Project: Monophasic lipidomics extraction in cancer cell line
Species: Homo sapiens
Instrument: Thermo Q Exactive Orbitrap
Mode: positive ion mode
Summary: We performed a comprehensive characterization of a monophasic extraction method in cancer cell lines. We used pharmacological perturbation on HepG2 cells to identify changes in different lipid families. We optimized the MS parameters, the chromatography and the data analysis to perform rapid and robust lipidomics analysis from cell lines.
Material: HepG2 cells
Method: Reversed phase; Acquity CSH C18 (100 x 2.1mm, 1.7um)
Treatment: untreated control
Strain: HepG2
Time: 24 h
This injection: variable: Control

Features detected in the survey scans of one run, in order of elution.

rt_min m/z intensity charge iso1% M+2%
5.38 414.925 2.8e5 - - -
5.39 647.513 3.4e6 1 38 8
5.39 675.677 3.1e6 1 45 11
5.39 600.803 5.8e5 - - -
5.39 790.740 4.5e5 - - -
5.39 321.315 4.3e5 1 23 -
5.43 884.545 2.8e6 1 55 16
5.43 889.500 1.4e6 1 55 18
5.43 385.274 3.8e5 1 25 -
5.43 911.482 2.5e5 1 53 -
5.52 1011.618 8.1e5 1 65 23
5.52 1027.592 4.9e5 1 58 28
5.52 1076.741 3.4e5 1 75 27
5.53 810.529 1.0e6 1 49 14
5.53 815.484 6.0e5 1 46 13
5.55 419.316 8.9e5 - - -
5.55 564.440 3.1e5 1 37 -
5.58 673.529 3.0e6 1 44 9
5.58 650.477 9.9e5 1 38 9
5.62 506.421 3.7e5 1 33 -
5.63 736.728 2.6e5 - - -
5.63 420.320 2.6e5 1 14 -
5.67 541.531 2.4e5 - - -
5.68 566.456 9.0e5 1 33 7
5.71 454.426 6.2e5 1 33 -
5.74 914.552 3.0e5 1 53 17
5.74 716.230 4.4e5 1 63 48
5.78 934.642 6.0e6 1 63 21
5.78 955.571 5.0e5 1 62 29
5.78 939.597 4.3e5 1 55 18
5.78 1004.720 4.3e5 1 73 24
5.78 1018.736 2.9e5 1 59 23
5.79 862.561 1.6e6 1 53 17
5.79 867.516 9.3e5 1 53 16
5.79 649.529 8.6e5 1 39 10
5.79 522.393 3.3e5 1 28 -
5.80 496.807 5.5e5 - - -
5.82 642.212 1.4e6 1 60 39
5.82 1155.702 3.4e5 1 59 22
5.82 762.181 3.1e5 1 66 54
5.86 382.324 3.8e5 - - -
5.87 836.545 3.9e5 1 51 17
5.87 841.500 2.6e5 1 49 15
5.90 788.546 3.0e5 1 49 16
5.90 793.500 2.4e5 1 44 -
5.93 449.361 3.1e5 - - -
5.94 661.529 4.4e6 1 41 9
5.96 427.379 8.5e5 1 29 -
5.97 444.405 5.0e5 1 30 -
5.98 514.484 5.3e5 1 36 7
6.00 552.198 4.5e6 1 52 33
6.00 726.508 5.3e5 1 45 -
6.00 371.102 3.1e5 1 28 19
6.00 886.559 2.7e5 1 65 18
6.01 676.492 1.4e6 1 39 10
6.03 762.218 4.0e5 1 69 58
6.04 776.581 1.3e6 1 46 13
6.04 719.571 8.1e5 1 46 10
6.04 382.324 3.8e5 - - -
6.04 774.566 3.5e5 1 48 -
6.05 383.331 8.7e5 1 30 -
6.05 824.531 3.0e5 1 43 -
6.07 612.165 3.3e6 1 56 41
6.07 874.546 7.1e5 1 49 14
6.07 879.501 3.9e5 1 51 16
6.09 852.555 5.5e5 1 60 18
6.09 480.844 4.4e5 - - -
6.10 664.493 5.1e5 1 42 9
6.10 458.862 2.7e5 - - -
6.15 687.545 5.7e5 1 41 9
6.17 691.540 6.5e5 1 42 10
6.17 840.577 3.7e5 1 52 18
6.17 845.532 2.6e5 1 46 -
6.18 752.524 1.9e6 1 46 13
6.25 262.907 1.2e6 - - -
6.26 263.270 2.7e5 - - -
6.27 846.309 6.4e5 1 70 44
6.28 797.160 2.1e6 1 69 67
6.28 790.247 1.4e6 1 68 53
6.28 781.187 1.3e6 - - -
6.28 782.187 1.0e6 1 70 41
6.28 741.196 9.2e5 - - -
6.28 812.542 9.1e5 1 48 21
6.28 777.174 9.0e5 - - -
6.28 742.196 8.7e5 1 72 44
6.28 778.172 7.4e5 1 37 -
6.28 371.101 6.4e5 1 36 -
6.28 392.943 5.2e5 - - -
6.28 445.120 4.8e5 1 29 -
6.28 355.070 3.4e5 - - -
6.28 788.229 3.2e5 1 64 -
6.28 832.293 2.6e5 1 75 73
6.28 761.207 2.4e5 1 73 -
6.28 807.266 2.4e5 - - -
6.30 702.213 1.1e6 - - -
6.30 703.215 8.4e5 - - -
6.30 817.257 6.8e5 1 50 45
6.30 704.212 6.6e5 1 37 17
6.30 818.278 5.9e5 1 59 76
6.30 817.498 5.5e5 1 47 28
6.30 700.490 3.7e5 1 36 -
6.31 1191.697 4.1e6 1 69 29
6.31 382.323 1.3e6 - - -
6.31 364.312 1.0e6 - - -
6.31 365.320 6.8e5 1 26 -
6.31 716.567 4.1e5 - - -
6.31 608.466 3.9e5 1 35 -
6.31 1151.705 3.5e5 1 69 -
6.31 628.195 3.2e5 1 48 39
6.31 536.504 2.9e5 - - -
6.31 698.556 2.6e5 1 32 -
6.32 663.543 6.8e5 1 41 12
6.32 878.618 3.8e5 1 66 -
6.32 604.335 2.4e5 2 64 -
6.33 675.544 2.1e6 1 41 8
6.33 832.513 4.0e5 1 63 23
6.33 850.589 3.2e5 1 45 -
6.34 717.554 2.3e6 1 43 11
6.34 1161.657 5.2e5 1 67 28
6.34 762.181 5.1e5 1 67 57
6.34 828.554 4.7e5 1 59 20
6.36 855.499 2.5e5 - - -
6.38 850.544 4.1e5 1 48 -
6.38 447.347 2.5e5 - - -
6.42 843.515 5.8e6 1 53 15
6.42 750.565 1.4e6 1 46 13
6.42 339.290 1.3e6 1 23 -
6.42 782.498 1.0e6 1 53 15
6.42 821.534 1.0e6 1 53 17
6.42 385.274 9.6e5 1 30 -
6.42 865.497 7.9e5 1 51 20
6.42 859.489 7.1e5 1 47 21
6.42 908.638 5.8e5 1 54 16
6.42 854.570 5.7e5 1 61 18
6.42 710.476 5.7e5 1 44 12
6.42 905.516 4.5e5 1 51 17
6.42 985.456 4.0e5 1 56 20
6.42 922.654 3.8e5 1 55 -
6.42 743.484 3.7e5 1 46 -
6.42 803.522 3.6e5 1 55 14
6.42 738.529 3.3e5 1 40 -
6.42 804.480 2.5e5 1 46 -
6.43 900.560 8.3e5 1 55 18
6.43 963.474 3.2e5 1 51 17
6.43 462.361 3.0e5 1 32 -
6.44 732.483 4.9e5 1 46 11
6.46 702.507 3.5e6 1 45 13
6.48 878.569 3.7e6 1 55 18
6.48 828.554 1.2e6 1 59 -
6.48 1127.381 2.4e5 1 38 -
6.49 958.577 5.0e6 1 53 20
6.49 878.619 3.1e6 1 52 16
6.49 697.524 2.7e6 1 42 9
6.49 795.502 1.8e6 1 40 11
6.49 1002.540 1.5e6 1 53 22
6.49 900.601 1.4e6 1 49 16
6.49 980.559 8.1e5 1 55 21
6.49 860.607 5.5e5 1 45 -
6.49 817.485 4.9e5 1 45 -
6.49 915.461 4.9e5 1 49 14
6.49 1122.499 4.9e5 1 59 24
6.49 1013.437 4.8e5 1 42 -
6.49 1035.418 3.9e5 1 51 -
6.49 448.391 3.8e5 1 36 -
6.49 1007.422 3.5e5 1 51 -
6.49 909.446 3.3e5 1 42 -
6.49 1029.404 2.5e5 1 56 -
6.49 1116.483 2.5e5 1 59 -
6.50 429.373 5.0e6 1 35 6
6.50 492.477 3.5e5 1 51 -
6.50 536.502 3.1e5 1 32 -
6.50 1094.500 2.7e5 1 66 -
6.53 808.512 1.3e6 1 49 -
6.53 830.495 2.7e5 1 50 -
6.54 1153.721 3.6e6 1 66 26
6.54 1175.703 1.7e6 1 64 24
6.54 366.373 3.9e5 1 28 -
6.54 888.560 3.8e5 1 52 18
6.54 700.571 3.1e5 1 35 -
6.54 1197.685 2.5e5 1 53 -
6.55 736.491 5.8e6 1 46 13
6.55 764.544 2.4e6 1 48 -
6.55 769.499 2.0e6 1 47 12
6.55 722.533 1.1e6 1 43 -
6.55 747.516 7.1e5 1 43 13
6.55 758.472 6.9e5 1 49 -
6.55 311.258 6.1e5 1 22 -
6.55 383.331 3.9e5 1 32 -
6.55 791.481 2.9e5 1 47 -
6.55 693.553 2.8e5 1 41 -
6.55 878.432 2.6e5 1 44 -
6.57 686.474 3.2e5 1 47 -
6.58 834.591 8.8e5 1 57 16
6.58 776.579 3.9e5 1 52 -
6.58 324.217 2.9e5 1 24 -
6.59 856.575 5.2e5 1 44 11
6.59 800.519 2.6e5 1 48 -
6.59 338.233 2.5e5 - - -
6.59 750.505 2.5e5 1 40 -
6.61 918.424 5.3e5 1 35 -
